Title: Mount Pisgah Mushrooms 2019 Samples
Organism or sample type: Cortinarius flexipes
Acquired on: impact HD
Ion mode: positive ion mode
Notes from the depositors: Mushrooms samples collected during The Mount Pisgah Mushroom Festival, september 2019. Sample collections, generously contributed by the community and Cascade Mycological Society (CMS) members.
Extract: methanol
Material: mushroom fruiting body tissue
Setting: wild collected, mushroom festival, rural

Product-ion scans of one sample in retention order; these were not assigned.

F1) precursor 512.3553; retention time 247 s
│ mass │ Int. [%] │
│ 512.3556 │ 35 │
│ 496.3477 │ 2 │
│ 495.3499 │ 7 │
│ 494.3448 │ 24 │
│ 476.3311 │ 2 │
│ 455.2127 │ 3 │
│ 454.3109 │ 5 │
│ 436.2991 │ 1 │
│ 238.1411 │ 2 │
│ 237.1378 │ 12 │
│ 236.1342 │ 100 │
│ 162.0916 │ 2 │
│ 144.0778 │ 3 │
│ 107.0589 │ 2 │

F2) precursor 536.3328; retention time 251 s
│ mass │ Int. [%] │
│ 534.3323 │ 2 │
│ 519.3245 │ 8 │
│ 518.3212 │ 22 │
│ 500.3104 │ 3 │
│ 475.2617 │ 2 │
│ 448.2710 │ 3 │
│ 447.2673 │ 10 │
│ 258.0955 │ 2 │
│ 185.0573 │ 7 │
│ 184.0540 │ 100 │
│ 177.0349 │ 2 │
│ 124.9746 │ 5 │
│ 104.0800 │ 22 │
│ 86.0672 │ 4 │

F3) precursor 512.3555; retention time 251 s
│ mass │ Int. [%] │
│ 512.3551 │ 30 │
│ 497.3622 │ 6 │
│ 496.3590 │ 32 │
│ 495.3476 │ 9 │
│ 494.3436 │ 25 │
│ 455.2108 │ 5 │
│ 454.3093 │ 6 │
│ 367.1277 │ 7 │
│ 335.2476 │ 11 │
│ 281.0871 │ 12 │
│ 237.1376 │ 12 │
│ 236.1338 │ 100 │
│ 195.0440 │ 5 │
│ 144.0786 │ 5 │

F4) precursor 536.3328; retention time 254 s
│ mass │ Int. [%] │
│ 534.3199 │ 5 │
│ 519.3259 │ 6 │
│ 518.3218 │ 18 │
│ 500.3087 │ 3 │
│ 449.2781 │ 3 │
│ 448.2704 │ 3 │
│ 447.2676 │ 11 │
│ 431.2728 │ 2 │
│ 258.0971 │ 3 │
│ 185.0571 │ 6 │
│ 184.0540 │ 100 │
│ 124.9747 │ 4 │
│ 104.0798 │ 27 │
│ 86.0670 │ 4 │

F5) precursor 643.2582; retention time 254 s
│ mass │ Int. [%] │
│ 643.2571 │ 100 │
│ 641.3741 │ 20 │
│ 557.2210 │ 13 │
│ 471.1775 │ 17 │
│ 453.1674 │ 17 │
│ 385.1391 │ 23 │
│ 367.1293 │ 36 │
│ 335.2076 │ 43 │
│ 333.1952 │ 12 │
│ 299.0988 │ 13 │
│ 281.0874 │ 33 │
│ 215.1116 │ 29 │
│ 195.0437 │ 18 │
│ 147.0212 │ 21 │

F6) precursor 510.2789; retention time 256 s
│ mass │ Int. [%] │
│ 497.3633 │ 6 │
│ 496.3598 │ 45 │
│ 494.3427 │ 8 │
│ 478.3480 │ 7 │
│ 336.2515 │ 3 │
│ 335.2484 │ 14 │
│ 237.1379 │ 6 │
│ 236.1339 │ 100 │
│ 229.1270 │ 8 │
│ 198.1312 │ 5 │
│ 180.1187 │ 15 │
│ 166.1382 │ 7 │
│ 162.0916 │ 4 │
│ 144.0792 │ 3 │

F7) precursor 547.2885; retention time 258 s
│ mass │ Int. [%] │
│ 465.2585 │ 12 │
│ 447.2477 │ 8 │
│ 424.2031 │ 16 │
│ 312.1111 │ 10 │
│ 256.0805 │ 8 │
│ 236.1341 │ 9 │
│ 184.0540 │ 100 │
│ 171.0966 │ 8 │
│ 161.1112 │ 9 │
│ 159.0953 │ 9 │
│ 147.0941 │ 10 │
│ 147.0578 │ 7 │
│ 145.0789 │ 8 │
│ 104.0799 │ 28 │

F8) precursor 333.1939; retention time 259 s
│ mass │ Int. [%] │
│ 333.1941 │ 40 │
│ 331.1823 │ 5 │
│ 331.0721 │ 75 │
│ 317.0528 │ 17 │
│ 316.0475 │ 100 │
│ 315.1828 │ 6 │
│ 315.0404 │ 6 │
│ 301.0206 │ 8 │
│ 299.0438 │ 7 │
│ 288.0504 │ 11 │
│ 287.0419 │ 6 │
│ 243.0500 │ 6 │
│ 189.0717 │ 5 │
│ 167.0133 │ 10 │

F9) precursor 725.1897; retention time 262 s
│ mass │ Int. [%] │
│ 410.2522 │ 4 │
│ 409.2476 │ 5 │
│ 335.2085 │ 4 │
│ 333.1945 │ 5 │
│ 288.0470 │ 12 │
│ 287.0431 │ 67 │
│ 149.0372 │ 19 │
│ 148.0253 │ 12 │
│ 147.0215 │ 100 │
│ 132.0281 │ 10 │
│ 131.0250 │ 91 │
│ 119.0236 │ 5 │
│ 103.0274 │ 7 │
│ 97.0000 │ 4 │

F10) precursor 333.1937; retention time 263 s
│ mass │ Int. [%] │
│ 333.1933 │ 100 │
│ 331.0954 │ 11 │
│ 316.0738 │ 13 │
│ 199.1293 │ 10 │
│ 177.1080 │ 10 │
│ 159.0956 │ 13 │
│ 147.0953 │ 14 │
│ 145.0788 │ 10 │
│ 137.0708 │ 9 │
│ 133.0771 │ 24 │
│ 131.0631 │ 10 │
│ 109.0745 │ 13 │
│ 107.0584 │ 10 │
│ 98.9567 │ 23 │

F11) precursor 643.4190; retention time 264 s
│ mass │ Int. [%] │
│ 641.4022 │ 2 │
│ 641.3459 │ 4 │
│ 640.3766 │ 2 │
│ 336.2129 │ 8 │
│ 335.2091 │ 58 │
│ 334.1970 │ 19 │
│ 333.1940 │ 100 │
│ 331.1781 │ 7 │
│ 329.1624 │ 2 │
│ 317.1984 │ 2 │
│ 277.2052 │ 3 │
│ 275.1843 │ 2 │
│ 192.0810 │ 2 │
│ 147.0210 │ 2 │

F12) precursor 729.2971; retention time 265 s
│ mass │ Int. [%] │
│ 729.2968 │ 100 │
│ 643.2592 │ 6 │
│ 625.2474 │ 7 │
│ 557.2197 │ 8 │
│ 539.2085 │ 13 │
│ 471.1801 │ 12 │
│ 454.1723 │ 5 │
│ 453.1689 │ 21 │
│ 385.1396 │ 13 │
│ 368.1319 │ 4 │
│ 367.1289 │ 25 │
│ 299.0986 │ 6 │
│ 281.0874 │ 22 │
│ 195.0445 │ 7 │

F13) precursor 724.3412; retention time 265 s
│ mass │ Int. [%] │
│ 643.2583 │ 12 │
│ 625.2475 │ 16 │
│ 557.2205 │ 14 │
│ 539.2083 │ 21 │
│ 471.1799 │ 21 │
│ 453.1688 │ 33 │
│ 385.1399 │ 22 │
│ 367.1291 │ 39 │
│ 281.0875 │ 32 │
│ 259.1034 │ 17 │
│ 241.0921 │ 20 │
│ 173.0607 │ 18 │
│ 155.0486 │ 100 │
│ 147.0216 │ 26 │

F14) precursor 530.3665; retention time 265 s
│ mass │ Int. [%] │
│ 513.3588 │ 6 │
│ 512.3551 │ 18 │
│ 497.3636 │ 12 │
│ 496.3596 │ 34 │
│ 494.3439 │ 8 │
│ 478.3490 │ 5 │
│ 443.2787 │ 14 │
│ 442.2747 │ 50 │
│ 424.2624 │ 7 │
│ 412.2633 │ 4 │
│ 290.1485 │ 5 │
│ 237.1362 │ 12 │
│ 236.1339 │ 100 │
│ 144.0792 │ 5 │

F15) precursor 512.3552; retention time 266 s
│ mass │ Int. [%] │
│ 512.3555 │ 84 │
│ 510.3408 │ 7 │
│ 497.3643 │ 7 │
│ 496.3595 │ 35 │
│ 495.3496 │ 6 │
│ 494.3441 │ 19 │
│ 478.3513 │ 4 │
│ 317.2114 │ 3 │
│ 237.1380 │ 10 │
│ 236.1339 │ 100 │
│ 234.0279 │ 7 │
│ 186.9100 │ 4 │
│ 147.0224 │ 3 │
│ 144.0792 │ 4 │

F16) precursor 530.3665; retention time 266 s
│ mass │ Int. [%] │
│ 513.3591 │ 9 │
│ 512.3557 │ 26 │
│ 497.3639 │ 13 │
│ 496.3597 │ 37 │
│ 494.3442 │ 7 │
│ 478.3491 │ 6 │
│ 442.2753 │ 7 │
│ 403.2459 │ 19 │
│ 402.2422 │ 76 │
│ 384.2307 │ 10 │
│ 290.1480 │ 9 │
│ 237.1375 │ 12 │
│ 236.1339 │ 100 │
│ 144.0790 │ 6 │

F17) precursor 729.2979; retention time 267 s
│ mass │ Int. [%] │
│ 729.2969 │ 100 │
│ 727.4437 │ 33 │
│ 727.4086 │ 32 │
│ 539.2065 │ 18 │
│ 481.2870 │ 24 │
│ 417.2222 │ 19 │
│ 415.1997 │ 18 │
│ 367.1275 │ 24 │
│ 335.2097 │ 56 │
│ 331.1796 │ 19 │
│ 287.0440 │ 52 │
│ 213.0231 │ 17 │
│ 147.0214 │ 54 │
│ 131.0256 │ 28 │

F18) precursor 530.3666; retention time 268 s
│ mass │ Int. [%] │
│ 527.3317 │ 7 │
│ 513.3646 │ 8 │
│ 512.3560 │ 19 │
│ 497.3635 │ 12 │
│ 496.3598 │ 31 │
│ 475.2606 │ 10 │
│ 447.2679 │ 37 │
│ 431.2726 │ 7 │
│ 403.2450 │ 12 │
│ 402.2430 │ 46 │
│ 290.1502 │ 14 │
│ 237.1381 │ 13 │
│ 236.1339 │ 100 │
│ 160.0755 │ 9 │

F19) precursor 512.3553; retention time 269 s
│ mass │ Int. [%] │
│ 512.3551 │ 83 │
│ 510.3483 │ 4 │
│ 509.2777 │ 3 │
│ 498.3760 │ 6 │
│ 496.3590 │ 12 │
│ 495.3493 │ 4 │
│ 494.3454 │ 11 │
│ 453.3131 │ 3 │
│ 237.1380 │ 13 │
│ 236.1341 │ 100 │
│ 148.0241 │ 4 │
│ 147.0219 │ 19 │
│ 144.0789 │ 4 │
│ 109.0739 │ 4 │

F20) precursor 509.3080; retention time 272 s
│ mass │ Int. [%] │
│ 497.2601 │ 1 │
│ 494.3454 │ 2 │
│ 474.2873 │ 1 │
│ 473.2845 │ 3 │
│ 327.2426 │ 3 │
│ 237.1371 │ 1 │
│ 236.1342 │ 11 │
│ 221.0645 │ 2 │
│ 165.0326 │ 2 │
│ 148.0250 │ 11 │
│ 147.0213 │ 100 │
│ 135.0934 │ 1 │
│ 119.0239 │ 7 │
│ 91.0257 │ 1 │

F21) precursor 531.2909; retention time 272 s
│ mass │ Int. [%] │
│ 531.2905 │ 100 │
│ 529.3508 │ 7 │
│ 528.3508 │ 9 │
│ 510.3397 │ 4 │
│ 447.2674 │ 8 │
│ 404.2568 │ 5 │
│ 351.1755 │ 4 │
│ 290.1470 │ 5 │
│ 237.1367 │ 10 │
│ 236.1340 │ 91 │
│ 184.0538 │ 13 │
│ 147.0210 │ 5 │
│ 144.0793 │ 5 │
│ 119.0605 │ 5 │

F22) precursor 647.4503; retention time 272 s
│ mass │ Int. [%] │
│ 465.1892 │ 2 │
│ 338.2273 │ 1 │
│ 337.2217 │ 7 │
│ 336.2129 │ 20 │
│ 335.2098 │ 100 │
│ 334.1962 │ 2 │
│ 333.1937 │ 11 │
│ 332.1818 │ 4 │
│ 331.1783 │ 5 │
│ 178.0514 │ 1 │

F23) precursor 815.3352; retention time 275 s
│ mass │ Int. [%] │
│ 815.3351 │ 100 │
│ 729.2973 │ 4 │
│ 711.2871 │ 5 │
│ 643.2585 │ 4 │
│ 625.2471 │ 7 │
│ 557.2192 │ 6 │
│ 539.2079 │ 10 │
│ 471.1795 │ 8 │
│ 454.1731 │ 3 │
│ 453.1693 │ 13 │
│ 385.1403 │ 5 │
│ 367.1283 │ 11 │
│ 281.0875 │ 8 │
│ 155.0483 │ 3 │

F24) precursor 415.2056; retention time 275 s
│ mass │ Int. [%] │
│ 413.2263 │ 2 │
│ 412.2736 │ 2 │
│ 315.0607 │ 2 │
│ 229.0211 │ 2 │
│ 142.0146 │ 3 │
│ 136.0585 │ 2 │
│ 135.0567 │ 16 │
│ 133.0791 │ 2 │
│ 133.0397 │ 3 │
│ 120.0630 │ 9 │
│ 119.0602 │ 100 │
│ 107.0589 │ 11 │
│ 105.0431 │ 3 │
│ 91.0254 │ 6 │

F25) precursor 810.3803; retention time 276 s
│ mass │ Int. [%] │
│ 625.2501 │ 10 │
│ 539.2086 │ 16 │
│ 497.3214 │ 16 │
│ 471.1804 │ 13 │
│ 453.1715 │ 21 │
│ 367.1285 │ 19 │
│ 345.1460 │ 14 │
│ 335.2096 │ 14 │
│ 281.0875 │ 13 │
│ 259.1034 │ 14 │
│ 241.0919 │ 22 │
│ 173.0609 │ 15 │
│ 156.0521 │ 10 │
│ 155.0485 │ 100 │

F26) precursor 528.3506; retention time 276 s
│ mass │ Int. [%] │
│ 528.3494 │ 20 │
│ 511.3398 │ 3 │
│ 510.3403 │ 7 │
│ 454.2700 │ 2 │
│ 442.2763 │ 6 │
│ 405.2626 │ 4 │
│ 404.2582 │ 11 │
│ 386.2466 │ 4 │
│ 290.1483 │ 9 │
│ 237.1363 │ 11 │
│ 236.1336 │ 100 │
│ 171.0967 │ 2 │
│ 159.0960 │ 2 │
│ 144.0788 │ 5 │

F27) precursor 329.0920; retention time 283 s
│ mass │ Int. [%] │
│ 329.0917 │ 66 │
│ 316.0719 │ 3 │
│ 315.0706 │ 15 │
│ 314.0673 │ 100 │
│ 313.0599 │ 44 │
│ 299.0440 │ 6 │
│ 297.0605 │ 6 │
│ 296.0564 │ 25 │
│ 286.0679 │ 7 │
│ 285.0630 │ 33 │
│ 284.0551 │ 14 │
│ 283.0482 │ 4 │
│ 277.2029 │ 3 │
│ 149.0375 │ 5 │

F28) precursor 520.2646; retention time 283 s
│ mass │ Int. [%] │
│ 350.2602 │ 13 │
│ 338.2675 │ 16 │
│ 337.2642 │ 100 │
│ 263.2231 │ 11 │
│ 245.2117 │ 5 │
│ 184.0540 │ 11 │
│ 173.0007 │ 13 │
│ 154.9886 │ 13 │
│ 109.0745 │ 4 │
│ 106.0229 │ 4 │
│ 98.9564 │ 8 │
│ 95.0574 │ 5 │
│ 88.0102 │ 7 │
│ 81.0399 │ 3 │

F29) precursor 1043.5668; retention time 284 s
│ mass │ Int. [%] │
│ 523.2836 │ 17 │
│ 522.2803 │ 60 │
│ 505.2729 │ 6 │
│ 504.2695 │ 23 │
│ 417.2347 │ 15 │
│ 350.2606 │ 9 │
│ 338.2680 │ 22 │
│ 337.2646 │ 100 │
│ 263.2235 │ 17 │
│ 260.0393 │ 6 │
│ 184.0543 │ 6 │
│ 154.9887 │ 9 │
│ 106.0231 │ 12 │
│ 88.0103 │ 5 │

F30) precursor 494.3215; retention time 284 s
│ mass │ Int. [%] │
│ 494.3271 │ 13 │
│ 476.3142 │ 4 │
│ 311.2489 │ 4 │
│ 258.0953 │ 2 │
│ 236.1339 │ 11 │
│ 186.0616 │ 1 │
│ 185.0580 │ 5 │
│ 184.0542 │ 100 │
│ 166.0416 │ 1 │
│ 147.0218 │ 2 │
│ 124.9748 │ 6 │
│ 121.0754 │ 1 │
│ 104.0796 │ 22 │
│ 86.0671 │ 5 │
